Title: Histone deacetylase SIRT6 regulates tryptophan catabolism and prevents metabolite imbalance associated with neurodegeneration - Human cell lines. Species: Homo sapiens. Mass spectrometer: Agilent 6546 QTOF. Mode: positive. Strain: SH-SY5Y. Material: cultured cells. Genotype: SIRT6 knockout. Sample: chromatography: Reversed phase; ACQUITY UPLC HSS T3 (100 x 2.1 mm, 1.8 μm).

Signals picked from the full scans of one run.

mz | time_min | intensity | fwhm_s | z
900.541 | 8.86 | 3.5e4 | 24 | 1
900.585 | 8.86 | 3.1e4 | 21 | 1
353.047 | 8.86 | 2.9e4 | 6 | -
305.153 | 8.86 | 2.7e4 | 5 | -
986.353 | 8.86 | 2.7e4 | 20 | 1
985.924 | 8.86 | 2.6e4 | 21 | 3
862.935 | 8.86 | 1.8e4 | 24 | -
900.716 | 8.86 | 1.8e4 | 21 | -
828.579 | 8.86 | 1.6e4 | 21 | -
375.029 | 8.86 | 1.6e4 | 5 | -
941.428 | 8.89 | 4.4e4 | 21 | -
941.338 | 8.89 | 4.3e4 | 23 | -
941.474 | 8.89 | 3.6e4 | 23 | -
941.564 | 8.89 | 2.9e4 | 23 | 1
273.167 | 8.89 | 2.8e4 | 10 | -
267.120 | 8.89 | 2.8e4 | 6 | -
900.366 | 8.89 | 2.5e4 | 21 | 1
863.102 | 8.89 | 2.0e4 | 26 | -
149.045 | 8.91 | 6.1e4 | 5 | -
167.013 | 8.91 | 3.0e4 | 202 | -
318.227 | 8.91 | 2.5e4 | 8 | -
450.226 | 8.91 | 2.4e4 | 8 | -
862.977 | 8.91 | 2.3e4 | 23 | -
987.209 | 8.91 | 2.0e4 | 21 | -
942.107 | 8.91 | 1.6e4 | 33 | 2
239.089 | 8.93 | 1.1e5 | 5 | -
274.201 | 8.93 | 7.4e4 | 5 | -
304.157 | 8.93 | 5.3e4 | 5 | -
900.497 | 8.93 | 3.3e4 | 21 | -
942.201 | 8.93 | 1.8e4 | 44 | -
262.237 | 8.95 | 5.6e4 | 4 | -
223.094 | 8.95 | 3.3e4 | 5 | -
206.190 | 8.95 | 2.3e4 | 5 | -
863.060 | 8.95 | 2.2e4 | 26 | -
942.336 | 8.95 | 2.1e4 | 25 | -
146.165 | 8.95 | 1.8e4 | 89 | -
900.279 | 8.95 | 1.7e4 | 24 | 1
942.428 | 8.95 | 1.6e4 | 18 | -
941.383 | 8.97 | 4.2e4 | 21 | 1
986.115 | 8.97 | 4.1e4 | 20 | 1
290.141 | 8.97 | 3.7e4 | 5 | -
941.519 | 8.97 | 3.2e4 | 23 | -
900.670 | 8.97 | 2.2e4 | 19 | 1
987.162 | 8.97 | 1.9e4 | 28 | -
987.256 | 8.97 | 1.7e4 | 23 | 1
910.819 | 8.97 | 1.7e4 | 74 | -
863.145 | 8.97 | 1.6e4 | 36 | -
243.087 | 8.99 | 9.7e4 | 5 | -
215.097 | 8.99 | 4.4e4 | 9 | -
941.246 | 8.99 | 3.7e4 | 20 | 1
900.453 | 8.99 | 3.3e4 | 24 | -
941.201 | 8.99 | 3.1e4 | 21 | -
900.628 | 8.99 | 2.9e4 | 23 | 1
985.972 | 8.99 | 2.9e4 | 24 | 3
863.018 | 8.99 | 2.4e4 | 24 | -
900.322 | 8.99 | 2.4e4 | 26 | -
941.156 | 8.99 | 2.1e4 | 23 | 1
900.674 | 8.99 | 1.7e4 | 20 | -
513.146 | 9.01 | 1.3e5 | 5 | -
89.060 | 9.01 | 1.2e5 | 5 | -
208.190 | 9.01 | 1.0e5 | 6 | -
234.206 | 9.01 | 7.6e4 | 5 | -
101.096 | 9.01 | 5.2e4 | 5 | -
176.070 | 9.01 | 4.7e4 | 5 | -
186.127 | 9.01 | 3.8e4 | 5 | -
57.070 | 9.01 | 1.8e4 | 6 | -
942.289 | 9.01 | 1.7e4 | 34 | -
986.401 | 9.03 | 2.1e4 | 28 | -
813.836 | 9.03 | 1.6e4 | 18 | -
873.284 | 9.03 | 1.6e4 | 41 | 2
171.101 | 9.05 | 7.6e4 | 5 | -
211.094 | 9.05 | 3.1e4 | 5 | -
330.227 | 9.05 | 2.9e4 | 8 | -
219.138 | 9.07 | 2.1e4 | 6 | -
277.141 | 9.07 | 2.0e4 | 5 | -
570.348 | 9.09 | 6.6e4 | 6 | -
257.136 | 9.09 | 6.5e4 | 9 | -
988.589 | 9.11 | 1.2e5 | 10 | 1
988.824 | 9.11 | 8.9e4 | 9 | 1
988.471 | 9.11 | 8.9e4 | 9 | 1
988.941 | 9.11 | 6.5e4 | 8 | 1
989.999 | 9.11 | 6.2e4 | 9 | 1
990.117 | 9.11 | 6.2e4 | 8 | 1
990.176 | 9.11 | 3.7e4 | 10 | -
331.208 | 9.11 | 3.4e4 | 11 | -
990.295 | 9.11 | 3.2e4 | 9 | -
990.234 | 9.11 | 3.0e4 | 9 | -
934.943 | 9.11 | 3.0e4 | 10 | 1
991.352 | 9.11 | 3.0e4 | 8 | 1
989.059 | 9.11 | 2.9e4 | 10 | -
884.580 | 9.11 | 2.9e4 | 9 | -
991.413 | 9.11 | 2.7e4 | 8 | 1
934.832 | 9.11 | 2.6e4 | 10 | 3
992.526 | 9.11 | 2.1e4 | 10 | -
884.950 | 9.11 | 2.0e4 | 10 | -
992.291 | 9.11 | 1.9e4 | 9 | 1
991.434 | 9.11 | 1.9e4 | 16 | 2
991.470 | 9.11 | 1.8e4 | 10 | -
936.166 | 9.11 | 1.8e4 | 8 | -
992.174 | 9.11 | 1.8e4 | 9 | 2
884.473 | 9.11 | 1.7e4 | 6 | -
991.585 | 9.11 | 1.7e4 | 6 | -
992.230 | 9.11 | 1.7e4 | 9 | -
988.647 | 9.14 | 1.4e5 | 9 | 1
988.706 | 9.14 | 1.4e5 | 8 | 1
988.529 | 9.14 | 1.2e5 | 8 | 1
988.766 | 9.14 | 1.2e5 | 9 | 1
933.723 | 9.14 | 7.5e4 | 9 | 1
933.779 | 9.14 | 7.5e4 | 9 | 1
988.884 | 9.14 | 7.4e4 | 9 | 1
988.411 | 9.14 | 7.4e4 | 9 | 1
933.666 | 9.14 | 6.6e4 | 8 | 1
990.059 | 9.14 | 5.7e4 | 9 | 1
933.611 | 9.14 | 5.4e4 | 9 | 3
989.001 | 9.14 | 5.1e4 | 9 | -
988.352 | 9.14 | 5.0e4 | 8 | 1
934.001 | 9.14 | 4.6e4 | 8 | 1
199.144 | 9.14 | 4.6e4 | 5 | -
884.737 | 9.14 | 3.9e4 | 8 | 1
884.686 | 9.14 | 3.7e4 | 8 | -
934.056 | 9.14 | 3.7e4 | 9 | -
933.555 | 9.14 | 3.5e4 | 10 | 3
935.111 | 9.14 | 3.1e4 | 8 | 1
933.500 | 9.14 | 3.1e4 | 8 | 3
884.791 | 9.14 | 3.0e4 | 8 | 1
934.113 | 9.14 | 2.9e4 | 9 | -
884.633 | 9.14 | 2.9e4 | 9 | -
934.887 | 9.14 | 2.8e4 | 14 | 1
989.119 | 9.14 | 2.5e4 | 9 | -
988.298 | 9.14 | 2.4e4 | 13 | -
884.896 | 9.14 | 2.4e4 | 10 | -
884.842 | 9.14 | 2.2e4 | 8 | 1
992.467 | 9.14 | 2.2e4 | 9 | 1
884.528 | 9.14 | 2.1e4 | 9 | -
992.583 | 9.14 | 2.1e4 | 9 | 1
936.220 | 9.14 | 2.1e4 | 6 | -
936.275 | 9.14 | 2.0e4 | 8 | -
991.527 | 9.14 | 2.0e4 | 8 | -
935.221 | 9.14 | 1.9e4 | 10 | 2
992.643 | 9.14 | 1.9e4 | 9 | 1
316.284 | 9.14 | 1.8e4 | 10 | -
935.278 | 9.14 | 1.8e4 | 11 | -
988.236 | 9.14 | 1.7e4 | 6 | 1
992.703 | 9.14 | 1.7e4 | 9 | 1
989.178 | 9.14 | 1.7e4 | 9 | -
991.382 | 9.14 | 1.7e4 | 13 | 2
937.330 | 9.14 | 1.6e4 | 5 | -
291.069 | 9.16 | 8.4e4 | 5 | -
258.242 | 9.16 | 6.0e4 | 5 | -
218.121 | 9.16 | 3.8e4 | 6 | -
157.122 | 9.16 | 2.9e4 | 5 | -
351.100 | 9.18 | 1.3e5 | 6 | -
373.082 | 9.18 | 7.1e4 | 5 | -
175.133 | 9.18 | 4.8e4 | 5 | -
295.151 | 9.18 | 1.7e4 | 13 | -
528.146 | 9.20 | 4.1e4 | 5 | -
318.300 | 9.20 | 2.1e4 | 4 | -
286.201 | 9.22 | 4.0e4 | 5 | -
269.136 | 9.22 | 2.0e4 | 18 | -
207.159 | 9.24 | 6.3e4 | 5 | -
224.185 | 9.24 | 4.1e4 | 5 | -
156.042 | 9.26 | 3.1e4 | 39 | -
186.221 | 9.28 | 9.7e4 | 6 | -
172.206 | 9.28 | 2.1e4 | 5 | -
158.961 | 9.30 | 4.6e4 | 226 | -
262.147 | 9.30 | 2.7e4 | 5 | -
309.055 | 9.34 | 1.3e5 | 5 | -
299.026 | 9.34 | 1.2e5 | 5 | -
149.533 | 9.34 | 7.5e4 | 6 | -
264.144 | 9.34 | 4.9e4 | 8 | -
863.400 | 9.34 | 2.1e4 | 5 | 2
160.043 | 9.37 | 8.8e4 | 6 | -
913.242 | 9.37 | 5.2e4 | 4 | -
718.167 | 9.37 | 3.3e4 | 5 | -
500.088 | 9.39 | 9.0e4 | 8 | 1
955.206 | 9.39 | 8.0e4 | 8 | 1
977.188 | 9.39 | 3.8e4 | 5 | 1
267.120 | 9.39 | 3.1e4 | 5 | -
508.519 | 9.39 | 2.5e4 | 5 | -
202.216 | 9.39 | 2.4e4 | 6 | -
971.177 | 9.39 | 1.8e4 | 6 | -
999.169 | 9.39 | 1.6e4 | 5 | -
183.078 | 9.41 | 9.7e4 | 5 | -
251.185 | 9.41 | 4.3e4 | 5 | -
558.047 | 9.41 | 2.8e4 | 8 | -
281.135 | 9.41 | 2.3e4 | 9 | -
246.094 | 9.43 | 3.9e4 | 5 | -
179.104 | 9.45 | 6.0e4 | 6 | -
185.116 | 9.49 | 1.1e5 | 6 | -
167.106 | 9.49 | 4.8e4 | 5 | -
223.073 | 9.49 | 2.6e4 | 5 | -
317.193 | 9.53 | 1.1e5 | 5 | -
297.090 | 9.53 | 6.0e4 | 5 | -
669.203 | 9.53 | 3.0e4 | 4 | -
171.138 | 9.55 | 4.2e4 | 5 | -
986.211 | 9.60 | 1.6e4 | 49 | -
161.096 | 9.64 | 6.5e4 | 5 | -
179.106 | 9.64 | 2.3e4 | 4 | -
221.115 | 9.66 | 1.7e4 | 10 | -
342.173 | 9.68 | 1.8e4 | 8 | -
